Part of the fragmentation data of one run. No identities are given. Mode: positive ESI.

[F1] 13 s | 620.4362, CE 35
87.0438(186),89.0595(403),90.9520(141),121.0646(330),124.9874(135)
133.0854(218),233.1894(223),274.0538(147),277.2153(326),544.0433(156)
603.4091(547),604.2192(139),620.4395(999)

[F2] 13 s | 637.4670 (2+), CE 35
133.0857(170),143.7097(100),149.6263(102),149.9617(106),152.8258(93)
156.8860(101),159.8873(108),173.4569(999),173.4665(527),179.8471(109)
187.4941(111),435.1859(133),580.4583(159),765.7996(154),806.4342(134)
821.3791(121),861.1197(132),962.1226(154)

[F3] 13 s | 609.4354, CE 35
84.1197(766),89.0595(999),93.9786(830),129.1475(792),133.0850(991)
143.1766(808),404.8445(971),530.0054(965)

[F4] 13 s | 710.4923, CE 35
89.0599(627),133.0865(999),162.9887(340),164.9208(502),180.9982(364)
212.0629(405),212.1217(424),363.7899(351),494.5192(412),665.4613(776)
696.8652(452),705.7755(380)

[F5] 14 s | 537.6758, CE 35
88.8842(347),89.0594(999),151.8397(370),201.1850(350),286.3427(409)
501.2799(400),530.0307(409)

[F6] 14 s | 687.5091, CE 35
87.0437(453),89.0595(999),116.8489(462),133.0857(830),222.8680(504)
226.9202(576),241.2155(445),329.9502(479),372.0275(588),407.4081(494)
419.0581(486),429.3744(499),431.9474(471),537.0543(540),662.3825(608)
680.3618(469)

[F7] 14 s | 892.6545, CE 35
102.9839(343),104.0031(294),109.0141(316),110.9566(330),123.9718(381)
129.8684(504),177.1119(459),177.1737(547),189.9825(533),307.1767(532)
330.1099(688),892.6535(999)

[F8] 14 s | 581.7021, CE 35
75.9803(574),80.0065(599),89.0592(999),208.0614(564),282.2359(579)
295.0390(634),368.7871(564),467.3256(531),550.4777(600)

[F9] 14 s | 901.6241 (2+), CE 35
151.4248(56),173.4538(188),173.4631(999),180.0985(69),210.7073(71)
230.6496(72),275.4252(79),275.8220(82),590.6994(87),699.3111(100)
716.7186(84),757.0117(75),1249.5883(99),1270.6898(101),1563.5465(91)

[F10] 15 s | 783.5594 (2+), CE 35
133.0854(77),135.7269(76),173.4547(266),173.4640(999),175.7359(88)
181.5201(94),182.8465(88),182.8636(92),192.7856(87),213.2260(96)
360.7360(118),442.2685(97),484.5750(105),489.5608(118),742.9883(113)
1105.9534(124),1539.4325(131)

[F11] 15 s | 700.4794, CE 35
89.0601(999),133.0814(167),133.0863(334),140.8287(161),177.1131(224)
187.8406(156),202.9521(148),464.5619(155),560.0221(166),573.7896(158)
683.5287(199),698.1037(190)

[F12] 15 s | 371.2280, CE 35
90.9735(393),117.8836(398),129.0542(733),147.0650(430),164.8166(453)
164.9200(999),268.2646(489),365.3603(394)

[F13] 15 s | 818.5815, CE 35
89.0593(492),102.8771(648),126.1551(573),133.0852(724),168.1201(702)
177.1113(774),247.9518(797),308.2444(890),470.6886(970),584.7134(937)
627.6188(999),677.0200(917)

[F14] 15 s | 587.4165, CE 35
89.0594(999),101.9485(438),163.9945(451),177.1110(524),182.9439(401)
197.8104(450),250.0637(477),256.2823(471),430.9793(492)

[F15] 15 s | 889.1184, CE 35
133.0855(702),208.1844(862),328.2413(887),343.2645(783),467.4737(864)
504.4941(983),690.7855(968),859.6587(999),885.3828(984)

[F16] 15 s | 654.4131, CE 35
78.9170(776),143.8196(875),314.8471(927),322.0699(971),383.0631(865)
459.5314(927),503.7043(957),596.2162(999)

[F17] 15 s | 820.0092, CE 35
89.0595(999),115.9627(290),123.9454(335),133.0861(565),147.0292(360)
193.9178(417),217.9464(413),445.3005(490),809.4923(470)

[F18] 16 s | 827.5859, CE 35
95.0779(386),102.1171(498),109.1476(496),114.1437(503),170.1925(633)
190.9608(849),192.8661(712),200.1365(877),220.2280(750),234.8968(753)
316.2622(999),474.9554(876),658.2171(903)

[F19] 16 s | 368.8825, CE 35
69.9663(75),105.0342(83),143.0384(84),164.9201(999),196.9738(79)
232.9071(202),246.1279(84),250.9699(91),255.1557(84),318.8448(107)

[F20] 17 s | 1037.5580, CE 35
103.9087(446),107.9129(443),245.9933(754),312.1244(891),614.7379(999)
617.6152(889)

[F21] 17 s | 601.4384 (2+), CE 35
133.0854(498),147.3308(214),147.3392(187),147.3495(242),147.3596(509)
147.3698(266),147.3780(169),147.4076(167),155.3876(153),173.4633(999)
177.1121(308),205.6480(165),278.9517(173),289.4565(164),417.2608(179)
438.8190(162),503.0482(177),594.4365(202)

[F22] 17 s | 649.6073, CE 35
78.0083(782),205.7731(883),304.2234(999),439.2910(969),623.3995(932)

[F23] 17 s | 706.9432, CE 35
185.1361(882),415.6533(930),471.2502(903),504.9258(999),525.5963(975)

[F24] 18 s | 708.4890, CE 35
89.0599(252),113.0271(135),133.0863(182),159.8087(136),177.1132(145)
277.2169(200),282.7816(188),298.8172(129),327.0748(149),363.9919(157)
383.1425(344),439.2057(622),495.2697(728),551.3317(331),607.3932(255)
663.4587(536),691.4653(276),708.4968(999)

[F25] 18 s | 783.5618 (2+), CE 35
131.5157(71),133.0855(114),149.3511(77),173.1103(73),173.4595(999)
179.6284(76),183.1008(73),185.4889(77),188.6288(73),189.5306(74)
208.4280(80),210.5655(81),272.8931(84),406.8247(80),431.7643(85)
451.1836(88),492.9081(87),1522.0398(129)

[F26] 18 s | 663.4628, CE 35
85.9475(80),105.0812(66),111.0347(65),132.1544(68),249.0143(85)
327.0764(124),354.7150(68),383.1403(165),419.6534(66),435.1253(65)
439.2025(196),495.2655(380),508.1215(62),519.1605(74),551.3278(197)
607.3879(219),653.0604(62),663.4626(999)

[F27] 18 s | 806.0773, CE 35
89.0593(817),94.9104(364),127.8967(490),133.0857(999),200.9855(671)
222.0194(663),375.1181(667),428.3725(865),654.1371(815)

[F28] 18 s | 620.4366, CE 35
87.0439(106),89.0594(297),121.0647(124),133.0854(250),142.9203(117)
200.2531(144),222.0609(97),233.1891(140),277.2146(160),395.9064(103)
400.7874(105),451.0233(120),482.2189(109),507.2927(99),521.2877(113)
526.3032(102),603.4090(377),620.4399(999)

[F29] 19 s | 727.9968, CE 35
89.0599(999),114.1561(735),119.9084(713),194.9549(664),226.7650(703)
240.7799(650),249.9177(721),454.0338(738)

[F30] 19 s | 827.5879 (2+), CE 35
136.5413(73),169.5379(106),173.4591(999),272.1728(109),334.1415(104)
349.2195(113),449.8083(131),954.3693(109),995.8776(124),1395.0393(138)
1514.1428(113)

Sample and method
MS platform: Obitrap ID-X Tribrid
Run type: pooled QC
Method: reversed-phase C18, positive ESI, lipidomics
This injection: material: Bone
Data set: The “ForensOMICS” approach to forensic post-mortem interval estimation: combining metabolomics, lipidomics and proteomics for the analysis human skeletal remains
